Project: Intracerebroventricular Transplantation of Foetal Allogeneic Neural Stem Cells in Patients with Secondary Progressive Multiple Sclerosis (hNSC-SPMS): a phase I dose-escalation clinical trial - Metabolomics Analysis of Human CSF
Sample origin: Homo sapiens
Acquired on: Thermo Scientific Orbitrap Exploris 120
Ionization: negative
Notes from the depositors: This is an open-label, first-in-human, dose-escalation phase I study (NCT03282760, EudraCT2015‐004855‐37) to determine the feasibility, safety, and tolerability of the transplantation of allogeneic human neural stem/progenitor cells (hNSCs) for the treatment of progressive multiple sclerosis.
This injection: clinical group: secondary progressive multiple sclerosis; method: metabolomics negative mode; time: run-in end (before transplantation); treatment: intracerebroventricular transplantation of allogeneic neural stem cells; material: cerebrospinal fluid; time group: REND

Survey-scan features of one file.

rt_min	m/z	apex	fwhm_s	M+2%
3.63	158.8709	2.2e5	8	-
3.63	861.0739	1.9e5	2	-
3.63	160.8679	1.5e5	5	-
3.63	137.8919	1.3e5	7	-
3.63	163.0616	7.0e4	2	-
3.63	311.9813	6.0e4	2	-
3.64	945.2019	8.2e5	6	23
3.64	806.1347	6.4e5	2	-
3.64	862.0756	2.1e5	2	39
3.64	653.0880	1.6e5	2	-
3.64	366.2222	1.5e5	2	-
3.64	101.0244	1.3e5	2	-
3.64	71.0138	1.1e5	5	-
3.64	654.0730	8.9e4	2	-
3.64	371.1383	8.2e4	2	-
3.64	141.0169	1.3e6	2	-
3.64	125.8991	4.7e5	9	-
3.64	376.2974	2.8e5	5	-
3.64	951.2336	2.4e5	3	-
3.64	474.3880	1.6e5	3	-
3.64	873.1069	1.2e5	5	-
3.64	965.2496	1.0e5	2	-
3.64	594.3753	9.2e4	5	-
3.64	121.0295	8.8e4	2	-
3.64	223.7983	8.8e4	3	-
3.64	837.1302	8.8e4	3	-
3.65	803.1041	3.5e5	3	69
3.65	256.2363	1.8e5	3	-
3.65	732.0665	1.4e5	2	-
3.65	375.2753	1.4e5	4	-
3.65	835.1321	1.3e5	5	-
3.65	171.1027	9.5e4	2	-
3.65	729.1422	8.4e4	2	-
3.65	535.4130	7.0e4	10	-
3.65	114.9362	4.6e5	9	-
3.65	733.0644	1.5e5	2	-
3.65	159.9424	1.4e5	7	-
3.65	654.0894	1.2e5	2	-
3.65	839.0818	9.6e4	2	-
3.66	857.0931	3.4e5	3	88
3.66	166.9937	2.8e5	9	-
3.66	732.1178	2.7e5	2	-
3.66	92.0216	2.5e5	2	-
3.66	871.1088	1.5e5	2	-
3.66	147.9465	1.2e5	2	-
3.66	118.0159	1.1e5	5	-
3.66	134.0472	8.3e4	2	-
3.66	879.0855	9.6e5	2	68
3.66	824.1455	9.1e5	2	45
3.66	821.1165	3.8e5	2	62
3.66	748.1338	3.3e5	2	-
3.66	114.9493	2.3e5	12	-
3.66	731.0664	2.2e5	2	-
3.66	445.2390	1.2e5	4	-
3.67	761.1497	5.7e5	2	38
3.67	753.1032	1.8e5	2	-
3.67	226.0654	3.1e5	4	-
3.67	443.2421	2.8e5	18	-
3.67	731.1210	2.5e5	2	-
3.67	537.1501	1.8e5	3	-
3.67	180.0337	1.5e5	2	-
3.67	581.0494	1.5e5	2	-
3.67	520.3925	1.2e5	2	-
3.68	596.1750	6.6e5	3	-
3.68	247.0438	4.6e5	3	-
3.68	820.2113	4.1e5	3	-
3.68	135.8948	4.1e5	11	-
3.68	801.1603	2.1e5	2	-
3.68	581.1037	1.8e5	3	-
3.68	365.0882	1.4e5	4	-
3.68	275.0544	1.4e6	3	-
3.68	136.8917	1.1e6	13	-
3.68	74.9908	7.2e5	3	-
3.68	92.0216	6.5e5	3	-
3.68	277.0514	6.0e5	3	-
3.68	511.3586	5.9e5	6	-
3.68	226.0615	5.5e5	2	-
3.68	321.0628	4.6e5	3	-
3.68	447.0640	4.5e5	3	-
3.68	120.0316	3.5e5	22	-
3.68	576.1615	2.9e5	3	-
3.68	465.1096	2.8e5	4	-
3.68	285.0652	2.7e5	2	-
3.68	93.0013	2.6e5	4	-
3.68	953.1227	2.3e5	5	-
3.68	169.0345	2.2e5	4	-
3.68	577.1619	2.0e5	3	-
3.68	160.8680	1.5e5	2	-
3.68	112.9550	1.3e5	7	-
3.69	298.0464	1.4e6	4	-
3.69	299.0988	1.1e6	7	-
3.69	243.0533	8.6e5	3	-
3.69	467.2866	7.6e5	8	-
3.69	373.0451	7.1e5	6	28
3.69	241.0391	5.7e5	3	-
3.69	299.0264	5.6e5	4	-
3.69	800.1966	5.3e5	3	81
3.69	419.1515	5.3e5	3	-
3.69	315.0579	5.1e5	4	-
3.69	573.1271	3.9e5	3	-
3.69	227.0587	3.8e5	3	-
3.69	227.0220	3.5e5	3	-
3.69	173.0251	2.8e5	4	-
3.69	587.3393	2.7e5	4	-
3.69	211.0464	2.6e5	3	-
3.69	781.0941	2.5e5	2	-
3.69	74.9900	2.4e5	3	-
3.69	783.0926	2.4e5	2	-
3.69	392.3092	1.3e5	3	-
3.69	156.9446	4.2e5	8	-
3.69	317.0724	3.9e5	4	-
3.69	522.0828	2.7e5	4	-
3.69	821.2108	2.2e5	3	-
3.69	276.0538	1.8e5	4	-
3.69	371.1381	1.8e5	5	-
3.69	846.2030	1.7e5	6	-
3.69	132.9002	1.6e5	4	-
3.70	93.0201	3.5e5	2	-
3.70	655.0686	2.2e5	5	-
3.70	159.9393	8.8e5	6	-
3.71	299.0809	2.5e5	4	-
3.71	241.0743	2.2e5	3	-
3.71	99.9257	3.8e5	10	-
3.71	521.0828	3.7e5	6	-
3.71	300.0435	1.9e5	1	-
3.71	847.2022	1.2e5	3	-
3.71	679.1018	1.2e5	3	-
3.72	655.1227	5.4e5	2	33
3.72	217.8540	2.3e5	5	-
3.72	371.0658	2.1e5	6	-
3.72	931.1313	1.7e5	4	-
3.72	824.1454	6.3e5	2	-
3.72	523.0622	4.9e5	2	35
3.72	745.1176	3.6e5	3	57
3.72	677.5496	1.9e5	17	-
3.72	82.9541	1.7e5	11	-
3.72	68.9958	1.5e5	4	-
3.72	112.9993	1.3e5	3	-
3.73	879.0854	1.0e6	2	59
3.73	159.9393	7.5e5	4	-
3.73	87.0088	5.3e5	4	-
3.73	761.1494	5.2e5	2	45
3.73	754.1033	1.7e5	2	-
3.73	599.0610	1.4e5	2	-
3.73	653.0888	1.2e5	3	-
3.73	256.8464	3.4e5	4	-
3.73	858.0938	3.5e5	2	-
3.73	449.0436	1.6e5	2	-
3.73	581.0495	1.6e5	2	-
3.73	423.0743	1.4e5	2	-
3.73	418.3440	1.3e5	3	-
3.73	269.2487	1.1e5	3	-
3.74	821.1165	6.1e5	2	62
3.74	593.3732	4.5e5	5	-
3.74	803.1062	4.4e5	3	77
3.74	701.5940	4.2e5	3	-
3.74	859.0908	3.8e5	2	-
3.74	731.0664	2.2e5	2	-
3.74	897.1534	1.5e5	3	-
3.74	579.3574	1.2e5	2	-
3.74	779.1158	1.2e5	2	-
3.74	173.0456	1.1e5	3	-
3.74	523.0800	8.6e4	1	-
3.74	421.1481	8.6e4	2	-
3.74	733.0655	8.2e4	2	-
3.74	300.0258	7.6e4	2	-
3.74	248.0799	3.4e5	2	-
3.74	453.2709	2.1e5	3	-
3.74	281.2486	2.1e5	9	-
3.74	611.3839	1.7e5	8	-
3.74	952.2348	1.5e5	3	-
3.74	403.3248	1.4e5	3	-
3.74	448.0639	1.2e5	2	-
3.74	297.1531	1.2e5	4	-
3.74	395.2748	1.1e5	1	-
3.74	207.1058	1.0e5	3	-
3.74	93.0014	6.2e4	4	-
3.75	221.1215	1.4e6	4	-
3.75	507.1216	7.9e5	5	26
3.75	893.1560	6.5e5	3	62
3.75	341.1740	5.2e5	3	-
3.75	351.2028	4.7e5	3	-
3.75	365.1640	4.5e5	7	-
3.75	449.2944	2.5e5	3	-
3.75	617.4821	2.3e5	4	-
3.75	581.1404	2.3e5	2	-
3.75	149.0608	2.0e5	4	-
3.75	687.5787	1.7e5	3	-
3.75	951.2337	1.4e5	1	-
3.75	743.1939	1.1e5	4	-
3.75	645.1304	6.5e5	4	-
3.75	425.1853	3.7e5	4	-
3.75	896.1548	2.6e5	4	-
3.75	240.0771	2.1e5	4	-
3.75	535.0986	1.7e5	2	-
3.75	159.0663	1.7e5	4	-
3.75	140.9861	1.4e5	2	-
3.75	102.0197	1.2e5	2	-
3.75	705.0973	1.1e5	3	-
3.75	279.2331	9.3e4	2	-
